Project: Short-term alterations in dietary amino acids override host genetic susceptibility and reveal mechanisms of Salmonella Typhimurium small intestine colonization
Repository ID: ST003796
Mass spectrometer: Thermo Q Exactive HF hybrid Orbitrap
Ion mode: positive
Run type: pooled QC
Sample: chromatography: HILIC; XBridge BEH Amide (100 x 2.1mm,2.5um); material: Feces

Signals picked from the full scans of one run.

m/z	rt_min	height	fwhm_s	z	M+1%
453.2092	9.02	7.7e5	6	2	43
671.3571	9.02	4.3e5	4	2	43
492.1926	9.03	8.3e5	5	-	-
356.1928	9.03	5.9e5	5	-	-
234.1086	9.03	1.6e6	5	1	10
262.1035	9.03	7.4e5	5	-	-
276.1555	9.03	5.7e5	5	1	13
670.8562	9.03	5.1e5	5	-	-
345.2245	9.03	5.0e5	5	1	18
336.1400	9.03	4.7e5	6	-	-
290.0847	9.03	4.5e5	17	-	-
341.2183	9.03	4.3e5	9	1	19
361.2445	9.04	7.0e5	5	1	20
332.0952	9.04	7.3e5	10	1	14
190.0824	9.04	6.2e5	5	-	-
491.2252	9.04	4.6e5	5	1	29
269.1061	9.05	1.5e6	20	-	-
398.2034	9.06	7.8e5	5	1	14
74.0965	9.07	2.9e6	2	-	-
440.2253	9.07	2.0e6	5	1	20
333.1403	9.07	8.9e5	7	1	15
500.9247	9.07	7.7e5	5	-	-
750.8833	9.07	1.7e6	6	2	86
444.2817	9.07	1.3e6	10	-	-
440.1762	9.07	1.1e6	14	1	22
188.1157	9.07	7.3e5	5	2	24
326.1822	9.07	4.7e5	4	1	17
503.2811	9.07	3.8e5	4	1	24
900.1899	9.08	1.1e6	4	2	72
389.2397	9.08	9.8e5	4	-	-
507.7849	9.08	9.3e5	4	2	61
720.7543	9.08	6.5e5	5	-	-
388.2304	9.08	5.7e5	6	-	-
593.3046	9.08	4.1e5	4	1	43
370.1722	9.08	3.8e5	5	-	-
74.0964	9.08	3.1e6	2	-	-
220.0927	9.08	1.5e6	5	1	8
900.4405	9.08	9.5e5	4	-	-
720.5539	9.08	9.3e5	4	-	-
244.1293	9.08	9.2e5	4	1	13
720.3535	9.08	8.9e5	4	1	15
342.1772	9.08	7.5e5	4	1	15
720.1530	9.08	4.8e5	4	1	48
501.2593	9.09	6.8e5	5	-	-
542.3300	9.09	6.7e5	4	1	33
900.9415	9.09	4.9e5	4	-	-
899.9394	9.09	4.8e5	4	-	-
459.2926	9.10	1.0e6	5	1	22
527.1584	9.10	1.8e6	4	1	24
374.2398	9.10	1.6e6	4	1	13
325.1129	9.10	7.8e5	5	1	15
772.2717	9.10	3.9e5	3	1	28
189.1711	9.11	5.7e5	6	-	-
343.2089	9.11	4.8e5	5	-	-
343.1235	9.11	4.8e5	5	-	-
720.9547	9.11	4.4e5	4	-	-
672.8855	9.11	4.2e5	4	1	35
329.1567	9.11	1.7e6	3	1	12
170.0925	9.12	4.3e5	3	-	-
235.0925	9.12	1.3e6	5	1	12
157.0744	9.13	8.0e5	5	-	-
554.3115	9.13	4.1e5	5	2	51
83.0609	9.13	3.8e5	4	-	-
95.0606	9.13	3.8e5	4	-	-
130.0976	9.14	1.9e6	1	-	-
679.2875	9.14	5.7e5	4	1	29
439.1423	9.14	4.0e5	8	-	-
265.2386	9.15	5.8e5	9	-	-
847.4117	9.15	4.1e5	5	1	69
417.1600	9.16	2.2e6	5	-	-
116.0705	9.16	1.6e6	2	-	-
331.0264	9.16	1.3e6	5	1	9
848.0810	9.16	4.5e5	4	-	-
290.2074	9.16	4.1e5	8	1	27
251.0696	9.16	1.9e6	5	1	9
516.8010	9.16	1.0e6	5	2	54
70.0652	9.16	8.4e5	3	-	-
591.2722	9.16	7.0e5	5	1	27
505.1380	9.16	6.1e5	5	1	17
158.0925	9.17	2.0e6	2	-	-
174.5308	9.17	4.1e5	2	-	-
116.0706	9.17	1.9e6	5	-	-
255.1074	9.17	1.1e6	5	1	13
292.1138	9.17	9.7e5	6	1	16
111.0552	9.17	8.1e5	7	-	-
174.5333	9.17	6.3e5	3	-	-
175.7076	9.17	5.9e5	4	-	-
847.7466	9.17	5.6e5	4	-	-
599.3001	9.17	4.1e5	5	2	37
320.1089	9.18	8.9e5	10	-	-
697.4539	9.18	7.8e5	5	-	-
197.1009	9.19	8.0e5	7	-	-
523.3424	9.19	2.0e6	5	1	22
358.1849	9.19	6.2e5	8	-	-
389.6956	9.19	5.2e5	4	-	-
157.1086	9.19	4.3e5	6	-	-
811.9022	9.19	4.2e5	8	-	-
598.7989	9.20	5.7e5	6	-	-
260.1717	9.20	1.2e6	5	1	13
400.1450	9.20	8.0e5	5	-	-
